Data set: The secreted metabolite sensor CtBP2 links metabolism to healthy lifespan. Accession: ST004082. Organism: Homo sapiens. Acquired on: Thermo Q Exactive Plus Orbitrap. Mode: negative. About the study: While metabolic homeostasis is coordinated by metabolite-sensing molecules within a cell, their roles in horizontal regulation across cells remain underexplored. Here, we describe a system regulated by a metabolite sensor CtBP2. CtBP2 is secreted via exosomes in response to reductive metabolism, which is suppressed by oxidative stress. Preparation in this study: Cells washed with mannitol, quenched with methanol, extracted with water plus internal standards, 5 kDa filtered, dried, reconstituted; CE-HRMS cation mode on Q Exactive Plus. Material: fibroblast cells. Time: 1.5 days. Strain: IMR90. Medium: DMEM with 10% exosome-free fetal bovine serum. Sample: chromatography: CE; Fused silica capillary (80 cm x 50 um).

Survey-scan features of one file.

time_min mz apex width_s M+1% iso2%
1.03 680.035 2.2e4 4 17 -
1.55 96.969 1.2e5 2 - -
1.55 78.959 8.7e4 2 - -
1.57 108.996 2.0e4 2 - -
1.58 78.959 2.7e5 4 - -
1.59 176.936 2.3e4 4 - -
1.59 94.981 2.5e4 3 - -
1.63 76.970 1.0e4 6 - -
1.66 176.936 2.7e4 3 - -
1.68 108.996 2.6e4 7 - -
1.68 76.970 1.4e4 4 - -
1.68 414.845 9.1e3 48 - -
1.72 488.877 3.4e4 51 - -
1.72 75.562 1.8e4 12 - -
1.72 555.993 6.3e3 10 - -
1.74 176.936 2.9e4 6 - -
1.75 73.029 9.9e3 23 - -
1.76 292.923 1.2e5 48 - -
1.76 681.039 6.5e4 49 - -
1.76 94.981 3.5e4 18 - -
1.76 586.854 2.0e4 51 - -
1.76 75.562 1.8e4 4 - -
1.76 76.970 1.5e4 6 - -
1.77 423.161 4.9e3 48 - -
1.84 174.947 3.5e4 18 - -
1.84 75.562 1.7e4 4 - -
1.84 158.925 9.6e3 27 - -
1.87 176.936 2.8e4 8 - -
1.87 76.970 1.4e4 7 - -
1.91 75.562 1.7e4 5 - -
1.93 76.970 1.2e4 3 - -
1.93 221.025 7.6e3 48 - -
1.94 236.903 1.6e4 48 - -
1.96 334.879 2.1e4 48 - -
1.98 76.970 1.4e4 3 - -
1.98 254.913 8.0e3 47 - -
2.02 110.985 9.3e3 100 - -
2.02 608.836 5.8e3 44 - -
2.02 154.947 4.9e3 39 - -
2.02 806.753 4.7e3 47 - -
2.03 176.936 2.9e4 9 - -
2.04 108.996 3.2e4 15 - -
2.05 174.947 3.4e4 15 - -
2.05 76.970 1.5e4 8 - -
2.05 216.928 7.2e3 47 - -
2.06 194.946 2.0e5 48 - -
2.06 94.981 4.2e4 7 - -
2.07 555.994 4.8e3 7 - -
2.11 432.856 1.4e4 49 - -
2.12 314.905 5.2e3 50 - -
2.12 207.012 5.0e3 48 - -
2.14 75.562 1.9e4 4 - -
2.14 311.168 1.0e4 48 - -
2.14 96.968 5.5e3 8 - -
2.14 294.982 4.7e3 38 - -
2.17 176.936 2.8e4 10 - -
2.17 572.789 5.6e3 47 - -
2.17 174.947 3.2e4 5 - -
2.19 325.184 9.0e3 50 - -
2.19 409.145 5.6e3 47 - -
2.21 76.970 1.5e4 3 - -
2.21 412.882 7.6e3 48 - -
2.22 98.974 6.2e3 16 - -
2.23 352.890 7.3e3 48 - -
2.26 512.822 3.0e4 48 - -
2.27 96.959 5.5e3 5 - -
2.29 76.970 1.6e4 5 - -
2.29 158.925 9.1e3 15 - -
2.29 394.975 4.7e3 17 - -
2.30 390.900 6.6e4 51 - -
2.30 610.799 3.7e4 48 - -
2.30 174.947 3.3e4 7 - -
2.30 682.014 1.9e4 49 - -
2.30 510.859 5.8e3 48 - -
2.31 555.993 4.8e3 9 - -
2.32 76.970 1.5e4 4 - -
2.36 141.017 2.3e4 2 - -
2.36 310.934 3.3e5 2 5 16
2.36 408.911 2.8e5 2 - -
2.36 172.986 2.0e5 2 - -
2.36 294.903 1.8e5 2 - -
2.36 212.957 1.5e5 2 - -
2.36 392.880 1.3e5 2 7 30
2.36 114.980 1.2e5 2 - -
2.36 410.909 8.2e4 2 - -
2.36 490.857 7.9e4 2 7 -
2.36 354.924 5.1e4 3 7 18
2.36 214.936 5.1e4 3 - -
2.36 256.947 4.4e4 3 9 -
2.36 588.834 3.2e4 2 - -
2.36 144.991 2.8e4 3 - -
2.36 258.926 7.2e3 5 - -
2.36 97.977 5.7e3 2 - -
2.37 452.920 2.1e5 2 - -
2.37 550.896 1.2e5 2 - -
2.37 648.874 1.1e5 2 - -
2.37 526.833 3.7e4 3 - -
2.37 786.785 3.4e4 2 - -
2.37 552.876 3.2e4 2 - -
2.37 624.810 3.1e4 3 - -
2.37 722.787 2.8e4 3 - -
2.37 688.808 2.5e4 2 - -
2.37 155.002 2.2e4 4 - -
2.37 454.899 2.0e4 2 - -
2.37 434.948 1.9e4 2 - -
2.37 490.875 1.3e4 2 - -
2.37 590.831 1.2e4 2 - -
2.37 238.994 1.1e4 3 - -
2.37 760.743 8.0e3 3 - -
2.37 453.904 6.9e3 2 - -
2.37 886.742 5.7e3 2 - -
2.37 778.013 5.5e3 4 - -
2.37 650.833 5.5e3 3 - -
2.37 71.910 5.4e3 3 - -
2.37 788.765 5.2e3 2 - -
2.38 158.970 1.0e5 3 3 11
2.38 428.856 7.0e4 2 8 29
2.38 528.831 1.7e4 3 - -
2.38 564.789 1.4e4 2 - -
2.38 454.879 1.2e4 2 - -
2.38 662.766 1.2e4 4 - -
2.38 528.812 1.1e4 3 - -
2.38 590.813 1.0e4 3 - -
2.38 552.856 9.1e3 3 - -
2.38 492.836 8.8e3 3 - -
2.38 486.888 8.3e3 3 - -
2.38 426.867 6.0e3 3 - -
2.38 241.093 5.2e3 3 - -
2.39 330.879 8.8e4 3 5 27
2.39 160.949 2.9e4 2 - -
2.39 466.812 1.9e4 15 - -
2.39 192.957 1.7e4 6 - -
2.39 388.911 1.2e4 3 - -
2.39 196.945 1.1e4 4 - -
2.39 430.835 1.0e4 3 - -
2.39 370.814 9.0e3 2 - -
2.39 290.935 8.4e3 3 - -
2.39 408.857 7.7e3 4 - -
2.39 386.846 7.2e3 3 - -
2.39 296.882 6.8e3 3 - -
2.39 468.791 6.3e3 2 - -
2.39 356.903 6.2e3 3 - -
2.39 506.834 6.0e3 3 - -
2.40 406.791 1.3e4 4 - -
2.40 310.880 1.0e4 6 - -
2.40 332.858 8.3e3 4 - -
2.40 310.812 5.2e3 5 - -
2.41 308.814 2.0e4 4 - -
2.41 75.562 1.6e4 4 - -
2.41 272.838 1.6e4 4 - -
2.41 328.890 9.5e3 7 - -
2.41 366.846 8.2e3 6 - -
2.41 348.835 6.7e3 6 - -
2.41 116.959 6.4e3 5 - -
2.41 444.747 5.6e3 3 - -
2.42 232.902 6.2e4 12 - -
2.42 196.926 2.8e4 13 - -
2.42 368.835 2.0e4 10 - -
2.42 270.858 8.4e3 6 - -
2.42 190.892 7.9e3 6 - -
2.42 234.900 7.4e3 8 - -
2.42 78.960 7.1e3 2 - -
2.42 252.848 6.9e3 6 - -
2.42 370.833 5.2e3 8 - -
2.43 94.981 3.0e4 4 - -
2.43 154.947 6.2e3 18 - -
2.44 504.768 9.9e3 11 - -
2.44 268.869 6.4e3 7 - -
2.44 150.947 5.3e3 5 - -
2.44 134.925 5.2e3 10 - -
2.45 230.913 1.3e4 12 - -
2.45 152.936 7.3e3 11 - -
2.47 76.970 1.3e4 3 - -
2.47 194.988 5.3e3 28 - -
2.49 640.700 5.4e3 7 - -
2.50 174.947 3.2e4 8 - -
2.50 602.744 5.7e3 12 - -
2.50 555.994 4.8e3 4 - -
2.52 108.996 3.1e4 7 - -
2.52 76.970 1.4e4 13 - -
2.53 564.789 1.0e4 18 - -
2.55 174.947 3.2e4 5 - -
2.58 156.991 7.2e4 7 - -
2.60 94.981 3.7e4 10 - -
2.60 176.936 2.3e4 12 - -
2.60 682.015 1.9e4 22 - -
2.60 73.029 1.1e4 19 - -
2.60 662.766 6.6e3 18 - -
2.61 75.562 1.7e4 18 - -
2.66 94.981 3.7e4 7 - -
2.67 194.946 1.8e5 24 1 -
2.67 108.996 3.2e4 9 - -
2.68 176.936 2.3e4 3 - -
2.68 80.963 4.9e3 20 - -
2.68 244.985 5.1e3 72 - -
2.70 624.809 9.3e3 12 - -
2.71 526.833 1.4e4 17 - -
2.71 254.913 7.4e3 12 - -
2.71 470.812 5.2e3 10 - -
2.72 94.981 3.7e4 3 - -
2.72 390.900 3.5e4 12 - -
2.72 176.936 2.5e4 5 - -
2.73 488.877 1.4e4 9 - -
2.74 174.947 3.5e4 9 - -
2.74 98.974 5.8e3 11 - -
2.75 512.822 1.0e4 7 - -
2.78 305.023 2.9e5 2 9 -
2.78 387.026 1.8e5 2 12 -
2.78 345.015 1.3e5 2 - -
2.78 181.009 1.3e5 3 5 -
2.78 263.012 9.9e4 2 7 -
2.78 469.029 8.3e4 2 - -
2.78 427.018 6.3e4 2 - -
2.78 446.964 5.8e4 2 - -
2.78 492.990 4.3e4 2 - -
2.78 574.993 4.0e4 2 - -
2.78 342.978 2.9e4 2 - -
2.78 142.996 2.6e4 2 - -
2.78 553.011 1.7e4 2 - -
2.78 610.970 1.3e4 2 - -
2.78 484.919 1.2e4 2 - -
2.78 598.954 9.9e3 2 - -
2.78 566.922 9.0e3 2 - -
2.78 552.928 8.3e3 2 - -
2.78 471.008 7.9e3 2 - -
2.78 365.964 7.2e3 2 - -
2.78 297.153 6.6e3 4 - -
2.78 411.990 6.3e3 2 - -
2.78 576.972 6.0e3 2 - -
2.78 329.987 5.3e3 2 - -
2.78 241.093 5.2e3 4 - -
2.78 113.022 5.0e3 4 - -
2.78 494.969 4.8e3 3 - -
2.79 99.006 3.9e4 3 - -
2.79 238.994 2.4e4 3 - -
2.79 403.000 2.1e4 2 - -
2.79 320.997 2.0e4 2 - -
2.79 380.934 1.9e4 3 - -
2.79 462.937 1.4e4 2 - -
2.79 442.992 1.3e4 2 - -
2.79 485.003 1.2e4 2 - -
2.79 360.989 1.2e4 2 - -
2.79 278.986 1.1e4 3 - -
2.79 426.961 1.0e4 2 - -
2.79 508.964 8.7e3 2 - -
2.79 424.981 6.7e3 2 - -
2.79 389.005 5.3e3 2 - -
2.79 544.941 5.3e3 2 - -
2.80 178.973 1.3e5 4 - -
2.80 298.931 2.2e4 3 - -
2.80 204.970 1.7e4 3 - -
2.80 342.895 1.5e4 3 - -
2.80 182.988 1.2e4 4 - -
2.80 240.947 1.2e4 3 - -
2.80 306.919 6.5e3 3 - -
2.80 276.950 6.3e3 3 - -
2.81 260.892 1.9e4 4 - -
2.81 176.983 1.6e4 5 - -
2.81 144.975 1.2e4 3 - -
2.81 224.916 1.2e4 3 - -
2.81 278.932 9.5e3 3 - -
2.81 206.950 8.6e3 3 - -
2.81 300.885 5.5e3 4 - -
2.81 264.908 5.1e3 4 - -
2.81 238.910 1.3e4 5 - -
2.81 158.944 9.7e3 5 - -
2.81 358.869 9.3e3 5 - -
2.81 134.973 6.0e3 7 - -
2.82 214.939 1.5e4 7 - -
2.82 176.936 1.1e4 2 - -
2.82 456.846 7.6e3 5 - -
2.82 276.866 6.5e3 4 - -
2.82 180.952 6.2e3 9 - -
2.82 478.828 5.0e3 4 - -
2.83 216.928 5.2e4 11 - -
2.83 174.947 2.6e4 3 - -
2.83 336.887 1.7e4 8 - -
2.83 136.962 8.5e3 5 - -
2.83 198.918 5.4e3 3 - -
2.83 472.820 5.3e3 9 - -
2.84 78.959 3.3e5 2 - -
2.86 108.996 2.7e4 5 - -
2.86 434.864 1.1e4 12 - -
2.86 98.974 6.4e3 9 - -
2.87 314.905 2.1e4 14 - -
2.87 75.562 1.6e4 5 - -
2.87 532.841 7.4e3 12 - -
2.87 198.918 6.3e3 5 - -
2.87 76.970 1.7e4 8 - -
2.89 141.017 1.4e5 10 - -
2.90 352.861 8.5e3 13 - -
2.91 94.981 3.7e4 8 - -
2.91 73.029 1.1e4 59 - -
2.91 555.994 5.3e3 5 - -
2.93 450.838 5.5e3 13 - -
2.94 344.979 4.8e3 47 - -
2.96 98.974 5.5e3 4 - -
2.97 510.859 9.9e3 10 - -
3.00 548.814 5.5e3 10 - -
3.00 156.991 2.6e4 19 - -
3.00 682.015 1.8e4 21 - -
3.00 232.902 1.3e4 21 - -
3.00 428.856 9.2e3 9 - -
3.00 526.833 4.7e3 9 - -
3.01 292.923 8.9e4 16 - -
3.01 94.981 4.3e4 9 - -
3.01 174.947 3.3e4 17 - -
3.01 390.900 3.2e4 8 - -
3.01 108.996 3.1e4 8 - -
3.01 176.936 2.9e4 12 - -
3.01 412.882 1.7e4 12 - -
3.01 76.970 1.5e4 3 - -
3.01 488.877 1.1e4 6 - -
3.01 334.879 7.3e3 7 - -
3.01 158.925 6.2e3 17 - -
3.01 608.836 6.1e3 11 - -
3.04 217.003 1.3e5 4 7 -
3.04 174.992 2.9e4 4 - -
3.04 254.959 1.7e4 4 7 -
3.04 330.870 1.6e4 5 - -
3.04 194.937 1.5e4 4 - -
3.04 214.883 1.1e4 4 - -
3.04 146.997 5.9e3 4 - -
3.04 132.982 5.8e3 4 - -
3.04 250.904 5.3e3 5 - -
3.04 236.948 4.7e3 4 - -
3.05 108.996 2.7e4 2 - -
3.05 189.008 8.8e3 4 - -
3.05 252.970 4.8e3 4 - -
3.06 450.829 5.1e3 6 - -
3.06 526.824 6.0e3 5 - -
3.06 292.915 5.5e3 5 - -
3.07 428.847 9.0e3 5 - -
3.08 254.913 6.8e3 17 - -
3.11 76.970 1.5e4 4 - -
3.12 216.928 2.4e4 6 - -
3.12 330.879 9.4e3 8 - -
3.13 176.936 2.2e4 6 - -
3.13 108.996 2.9e4 5 - -
3.13 236.903 9.1e3 6 - -
3.13 334.879 8.5e3 6 - -
3.14 512.822 7.1e3 6 - -
3.14 610.799 6.3e3 6 - -
3.14 158.925 4.9e3 2 - -
3.16 260.090 1.6e4 2 - -
3.17 159.015 9.1e4 7 5 2
3.17 236.992 5.3e4 7 12 15
3.17 178.960 4.6e4 8 2 17
3.17 276.937 2.3e4 11 12 12
3.17 301.026 1.7e4 6 28 30
3.17 258.926 1.4e4 8 - -
3.17 239.982 8.5e3 7 19 -
3.17 259.016 6.0e3 5 21 31
3.17 316.917 5.4e3 4 - -
3.18 343.037 2.0e4 5 25 32
3.18 320.972 1.9e4 5 28 29
3.18 173.030 1.4e4 8 13 16
3.18 256.937 1.3e4 10 - -
3.18 194.982 1.2e4 7 - -
3.18 157.036 1.0e4 7 - -
3.18 194.940 7.1e3 7 - -
3.18 196.971 5.1e3 10 18 -
3.19 238.981 7.4e4 7 3 14
3.19 117.004 2.0e4 7 12 16
3.19 278.961 6.2e3 5 30 27
3.19 294.982 5.5e3 17 - -
3.19 74.994 5.0e3 7 - -
3.19 202.028 6.0e4 5 2 7
3.19 161.012 1.4e4 6 - -
3.19 160.016 1.4e4 6 - -
3.19 131.020 9.0e3 7 - -
3.19 260.963 6.0e3 6 - -
3.19 179.961 5.9e3 10 - -
3.21 216.916 1.4e4 7 13 -
3.21 214.927 1.0e4 11 14 -
3.22 136.949 1.1e4 13 - -
3.22 274.906 8.7e3 7 27 -
3.22 296.882 5.7e3 10 - -
3.22 434.839 5.0e3 7 - -
3.24 314.893 2.4e4 13 14 -
3.27 195.077 1.2e5 2 10 -
3.27 233.033 4.7e4 2 - -
3.27 331.010 3.9e4 2 - -
3.27 428.987 1.6e4 2 - -
3.28 108.996 2.8e4 9 - -
3.28 216.928 1.2e4 3 - -
3.29 141.017 5.7e4 10 - -
3.29 154.947 4.8e3 29 - -
3.30 176.936 2.1e4 3 - -
3.31 202.028 2.2e4 4 - -
3.31 76.970 1.5e4 13 - -
3.31 336.875 5.0e3 10 - -
3.32 412.869 1.9e4 7 - -
3.32 510.846 1.1e4 9 - -
3.32 434.851 5.5e3 7 - -
3.32 280.983 5.6e3 17 - -
3.34 108.996 3.3e4 4 - -
3.35 141.017 4.3e4 3 - -
3.36 532.828 5.1e3 9 - -
3.37 98.974 6.0e3 7 - -
